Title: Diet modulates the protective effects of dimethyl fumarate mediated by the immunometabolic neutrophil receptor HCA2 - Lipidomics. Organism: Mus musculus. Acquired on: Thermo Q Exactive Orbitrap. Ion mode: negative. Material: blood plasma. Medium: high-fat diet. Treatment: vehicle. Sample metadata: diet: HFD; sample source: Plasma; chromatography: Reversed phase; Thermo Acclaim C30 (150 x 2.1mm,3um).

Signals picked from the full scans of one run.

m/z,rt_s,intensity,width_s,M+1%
465.787,35,5.7e4,8,-
479.803,35,5.0e4,11,-
1387.742,72,4.3e5,16,62
578.868,72,3.3e5,12,-
1177.641,72,2.7e5,10,-
1533.751,72,1.9e5,13,-
490.823,74,5.7e5,8,-
556.724,74,5.4e5,6,-
500.851,74,5.0e5,5,-
1475.795,74,4.9e5,13,74
492.820,74,4.8e5,8,-
1431.769,74,4.7e5,13,70
568.839,74,4.6e5,5,-
1519.822,74,4.3e5,16,68
1563.847,74,4.3e5,16,-
510.880,74,4.2e5,5,-
516.825,74,3.4e5,10,-
584.813,74,3.2e5,5,-
496.769,74,3.2e5,9,-
576.782,74,3.2e5,9,-
1607.873,74,3.2e5,13,93
1343.718,74,3.1e5,16,-
1299.691,74,3.0e5,16,63
1565.847,74,3.0e5,13,-
1255.665,74,2.9e5,12,-
1695.926,74,2.3e5,13,84
636.827,74,2.0e5,8,-
1740.958,74,1.9e5,13,-
1543.778,74,1.4e5,13,-
1211.640,74,1.4e5,16,-
1784.978,74,1.3e5,13,-
830.365,76,6.7e5,7,-
395.096,76,6.5e5,12,-
500.635,76,6.4e5,7,-
452.705,76,5.7e5,9,-
268.800,76,5.1e5,7,-
530.721,76,4.9e5,9,-
546.695,76,4.7e5,9,-
488.737,76,4.5e5,9,-
462.734,76,4.4e5,9,-
472.763,76,3.9e5,9,-
498.766,76,3.9e5,9,-
480.705,76,3.8e5,9,-
478.708,76,3.8e5,9,-
464.731,76,3.2e5,9,-
490.734,76,2.7e5,9,-
1652.900,76,2.1e5,13,130
359.119,76,1.9e5,8,-
544.879,76,1.7e5,10,-
278.829,76,1.6e5,9,-
1491.729,76,1.4e5,12,-
1666.837,76,1.4e5,13,-
458.650,79,7.2e5,10,-
594.536,79,6.4e5,10,-
462.645,79,6.4e5,10,-
534.580,79,5.1e5,10,-
806.402,79,4.7e5,7,-
333.007,79,2.9e5,14,-
456.653,79,2.8e5,10,-
256.109,79,1.8e5,12,-
349.002,79,1.7e5,12,-
411.060,82,1.1e5,19,-
1398.775,84,2.8e5,8,-
277.073,84,2.4e5,8,-
300.106,84,1.8e5,11,-
512.269,84,1.7e5,8,-
1661.933,84,1.6e5,12,-
334.091,84,1.6e5,8,-
281.139,84,1.6e5,8,-
1705.957,84,1.4e5,12,102
1310.726,84,1.3e5,8,-
1531.858,84,1.3e5,8,-
1487.830,84,1.2e5,8,-
415.216,84,9.3e4,8,-
342.000,84,9.1e4,50,-
343.212,84,8.8e4,11,-
361.202,87,3.3e5,11,-
393.255,87,1.6e5,11,-
273.171,87,1.5e5,8,-
582.272,87,1.2e5,11,-
496.274,87,1.2e5,12,38
342.174,87,1.1e5,8,-
300.005,87,9.5e4,50,-
775.681,87,9.3e4,10,-
269.045,87,6.8e4,11,-
347.244,87,6.2e4,10,-
439.247,90,4.2e5,13,18
449.276,90,3.6e5,13,22
283.155,90,3.3e5,18,-
363.218,90,1.3e5,11,-
313.119,90,9.0e4,10,-
329.176,90,8.1e4,11,-
344.005,90,6.8e4,29,-
327.218,90,4.8e4,17,-
697.253,90,4.0e4,12,-
334.126,90,3.9e4,15,-
315.127,92,6.2e5,12,15
359.190,92,2.6e5,13,-
345.207,92,1.1e5,10,-
493.302,92,9.9e4,10,-
